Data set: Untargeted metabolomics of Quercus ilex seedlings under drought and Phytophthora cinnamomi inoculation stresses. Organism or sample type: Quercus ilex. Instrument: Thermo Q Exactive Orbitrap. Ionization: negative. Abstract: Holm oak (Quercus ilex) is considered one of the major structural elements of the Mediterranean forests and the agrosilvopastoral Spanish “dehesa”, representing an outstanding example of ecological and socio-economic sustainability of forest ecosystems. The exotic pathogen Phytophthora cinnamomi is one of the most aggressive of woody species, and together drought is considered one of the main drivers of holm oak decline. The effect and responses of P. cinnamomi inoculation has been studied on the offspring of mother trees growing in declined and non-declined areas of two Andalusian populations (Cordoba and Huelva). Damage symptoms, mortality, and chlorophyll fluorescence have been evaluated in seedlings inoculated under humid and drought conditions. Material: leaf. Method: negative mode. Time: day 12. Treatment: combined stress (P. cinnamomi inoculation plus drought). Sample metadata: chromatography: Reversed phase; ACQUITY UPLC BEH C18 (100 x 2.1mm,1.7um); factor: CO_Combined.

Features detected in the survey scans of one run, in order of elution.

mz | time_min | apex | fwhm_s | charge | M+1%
117.9285 | 8.14 | 2.2e6 | 3 | - | -
173.9259 | 8.15 | 8.3e5 | 46 | - | -
154.9281 | 8.15 | 6.5e5 | 154 | - | -
357.2642 | 8.15 | 2.3e6 | 3 | 1 | 22
102.9567 | 8.15 | 1.4e6 | 44 | - | -
130.9440 | 8.16 | 8.4e6 | 13 | - | -
114.9339 | 8.16 | 1.1e6 | 209 | - | -
115.9204 | 8.16 | 2.8e6 | 1 | - | -
669.3848 | 8.17 | 1.0e6 | 3 | 1 | 36
389.2904 | 8.18 | 1.0e6 | 3 | 1 | 28
671.4007 | 8.18 | 6.9e5 | 4 | 1 | 36
112.4210 | 8.18 | 6.7e5 | 3 | - | -
112.4198 | 8.18 | 1.1e6 | 3 | - | -
113.5547 | 8.18 | 1.0e6 | 3 | - | -
781.1767 | 8.19 | 3.1e6 | 5 | 1 | 45
89.0243 | 8.21 | 1.4e6 | 2 | - | -
443.2282 | 8.21 | 7.5e5 | 3 | 1 | 23
113.5557 | 8.22 | 8.8e5 | 5 | - | -
78.9589 | 8.22 | 2.2e6 | 9 | - | -
405.2852 | 8.23 | 6.4e6 | 3 | 1 | 23
359.2797 | 8.23 | 6.7e5 | 3 | 1 | 19
473.2726 | 8.24 | 1.3e6 | 3 | 1 | 25
695.4002 | 8.24 | 3.1e6 | 3 | 1 | 39
117.9285 | 8.24 | 2.4e6 | 4 | - | -
763.3877 | 8.24 | 1.3e6 | 3 | 1 | 42
599.3066 | 8.25 | 1.2e6 | 3 | 1 | 36
711.3950 | 8.25 | 6.9e5 | 3 | 1 | 41
407.3012 | 8.27 | 9.2e5 | 3 | 1 | 26
259.0431 | 8.27 | 8.8e5 | 1 | - | -
445.2436 | 8.28 | 7.4e5 | 4 | - | -
101.9336 | 8.28 | 1.9e6 | 2 | - | -
553.3587 | 8.28 | 8.3e5 | 4 | 1 | 39
399.2358 | 8.30 | 1.6e6 | 3 | 1 | 21
113.0242 | 8.30 | 1.2e6 | 10 | - | -
113.5549 | 8.30 | 8.6e5 | 2 | - | -
112.4207 | 8.30 | 8.1e5 | 3 | - | -
895.1696 | 8.30 | 6.9e5 | 2 | - | -
595.2754 | 8.31 | 2.1e6 | 3 | 1 | 31
117.9285 | 8.31 | 2.0e6 | 1 | - | -
89.0243 | 8.31 | 1.4e6 | 9 | - | -
